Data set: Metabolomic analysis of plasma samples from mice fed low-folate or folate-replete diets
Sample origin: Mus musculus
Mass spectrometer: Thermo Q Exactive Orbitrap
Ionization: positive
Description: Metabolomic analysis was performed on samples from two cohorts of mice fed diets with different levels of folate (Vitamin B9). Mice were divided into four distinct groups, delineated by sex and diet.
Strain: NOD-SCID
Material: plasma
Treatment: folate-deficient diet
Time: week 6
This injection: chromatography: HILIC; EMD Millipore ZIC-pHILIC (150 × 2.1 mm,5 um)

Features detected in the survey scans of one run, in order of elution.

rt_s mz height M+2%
734 158.154 1.6e5 -
735 164.920 4.4e5 -
735 762.589 2.2e5 -
735 193.134 1.4e5 -
736 354.026 1.5e5 -
736 184.073 1.4e5 -
737 262.888 4.5e5 -
737 784.583 2.4e5 -
737 382.836 1.4e5 -
739 776.538 2.3e5 -
739 202.180 1.8e5 -
739 257.149 1.4e5 -
740 213.094 2.9e5 -
740 257.932 1.2e5 -
741 212.106 3.9e5 -
741 137.983 2.9e5 -
741 212.104 2.7e5 -
741 176.961 2.7e5 -
741 279.159 2.6e5 -
741 290.072 2.3e5 -
741 789.616 2.1e5 -
741 121.966 1.9e5 -
741 133.028 1.7e5 -
741 212.081 1.6e5 -
742 220.916 2.3e5 -
742 212.013 1.5e5 -
742 158.912 1.1e5 -
743 813.680 1.4e5 -
744 168.069 3.9e5 -
744 798.666 3.5e5 -
744 194.085 2.7e5 -
744 212.176 1.7e5 -
744 145.985 1.3e5 -
746 142.939 7.0e5 -
746 165.113 2.3e5 -
746 215.094 2.1e5 -
746 400.243 1.6e5 -
746 270.156 1.4e5 -
747 210.061 3.8e5 -
747 212.087 3.7e5 -
747 365.206 2.2e5 -
747 834.599 2.1e5 -
747 313.175 1.4e5 -
747 130.159 1.2e5 -
748 755.253 2.0e5 -
748 617.178 1.4e5 -
748 193.133 1.3e5 -
749 230.990 1.7e5 -
750 165.088 2.1e5 -
750 297.056 1.6e5 -
752 236.998 4.7e5 -
752 248.170 2.7e5 -
752 83.060 2.4e5 -
752 256.030 2.2e5 -
752 177.102 1.3e5 -
753 755.713 2.3e5 -
753 755.576 1.4e5 -
753 205.086 1.2e5 -
753 803.526 1.1e5 -
754 822.219 2.0e5 -
755 155.079 1.9e5 -
756 70.065 2.8e5 -
756 103.955 1.6e5 -
757 344.184 1.9e5 -
757 125.090 9.9e4 -
757 111.055 9.7e4 -
761 177.061 1.5e5 -
761 803.289 1.4e5 -
763 189.135 5.2e5 -
765 126.103 2.4e5 -
765 168.138 1.6e5 -
765 776.676 1.3e5 -
766 109.101 1.4e5 -
766 144.066 1.2e5 -
767 155.107 2.0e5 -
767 186.124 1.4e5 -
767 86.060 1.4e5 -
768 822.306 2.3e5 -
768 152.047 2.1e5 -
768 236.073 1.7e5 -
768 901.370 1.1e5 -
768 617.178 1.0e5 -
769 212.087 3.3e5 -
769 189.113 1.3e5 -
771 123.040 2.6e5 -
771 803.229 2.0e5 -
771 754.660 1.4e5 -
771 445.164 8.1e4 -
774 142.948 1.3e5 -
774 302.182 9.5e4 -
775 803.406 1.9e5 -
775 220.925 1.2e5 -
777 372.216 1.0e5 -
778 405.199 1.7e5 -
778 304.899 1.2e5 -
778 123.964 1.1e5 -
779 758.659 1.2e5 -
779 142.086 7.5e4 -
780 212.106 1.9e5 -
780 74.096 7.8e4 -
780 252.048 7.4e4 -
781 164.930 1.3e5 -
781 207.124 8.1e4 -
781 322.910 7.3e4 -
781 82.014 7.0e4 -
783 175.119 1.3e5 -
783 391.960 1.1e5 -
783 312.177 1.1e5 -
783 193.095 1.0e5 -
783 400.887 8.8e4 -
783 212.033 8.4e4 -
783 130.159 8.4e4 -
783 261.121 8.2e4 -
784 144.927 1.6e5 -
784 113.071 7.9e4 -
784 136.062 7.0e4 -
786 162.076 7.4e4 -
787 128.953 5.9e5 -
787 156.138 6.2e4 -
787 199.169 6.1e4 -
787 162.929 5.8e4 -
789 130.050 6.8e4 -
789 813.684 6.1e4 -
789 189.148 5.9e4 -
790 382.876 1.0e5 -
790 128.071 7.6e4 -
790 141.051 6.6e4 -
791 396.915 1.5e5 -
791 205.086 8.5e4 -
791 212.081 6.3e4 -
792 208.191 6.2e4 -
795 251.047 5.7e4 -
796 782.564 6.8e4 -
797 244.933 5.7e4 -
803 986.873 6.3e4 -
803 192.131 5.7e4 -
805 308.091 1.4e5 -
807 246.181 8.3e4 -
812 147.105 8.9e4 -
812 363.046 8.5e4 -
813 402.164 7.1e4 -
813 185.069 6.5e4 -
813 102.091 6.0e4 -
814 210.109 1.0e5 -
814 130.082 8.7e4 -
814 147.065 6.7e4 -
814 251.135 6.7e4 -
816 359.164 1.8e5 -
817 337.169 1.1e5 -
817 191.103 6.2e4 -
818 315.187 1.3e5 -
818 331.165 7.8e4 -
818 101.107 6.0e4 -
818 353.147 5.7e4 -
819 129.102 5.9e5 -
819 154.124 1.1e5 -
819 226.086 9.7e4 -
819 136.100 8.8e4 -
819 131.083 6.5e4 -
819 527.252 5.7e4 -
820 147.107 1.4e5 -
820 130.081 1.1e5 -
820 147.066 6.4e4 -
820 112.076 5.8e4 -
822 207.051 1.1e5 -
822 267.113 7.0e4 -
823 177.109 1.5e5 -
823 90.095 1.3e5 -
823 209.075 1.3e5 -
823 199.091 1.1e5 -
824 231.069 1.7e5 -
824 147.108 9.8e4 -
824 225.052 8.9e4 -
824 136.076 6.1e4 -
827 358.200 1.7e5 -
828 212.105 9.0e4 -
833 974.206 6.2e4 -
834 975.566 2.0e5 -
834 910.792 1.3e5 -
834 400.887 7.2e4 -
835 975.491 1.6e5 -
835 977.134 1.0e5 -
835 212.105 9.9e4 -
836 853.494 5.0e5 -
836 803.348 3.3e5 -
836 910.060 1.5e5 -
836 910.661 1.4e5 -
836 758.884 1.4e5 -
836 915.522 1.4e5 -
836 975.708 1.3e5 -
836 980.845 1.1e5 -
836 981.062 9.0e4 -
837 853.431 3.2e5 -
837 853.556 2.8e5 -
837 803.466 1.7e5 -
837 803.583 1.4e5 -
837 974.920 1.1e5 -
837 915.660 9.1e4 -
839 853.306 2.4e5 -
839 853.618 2.0e5 -
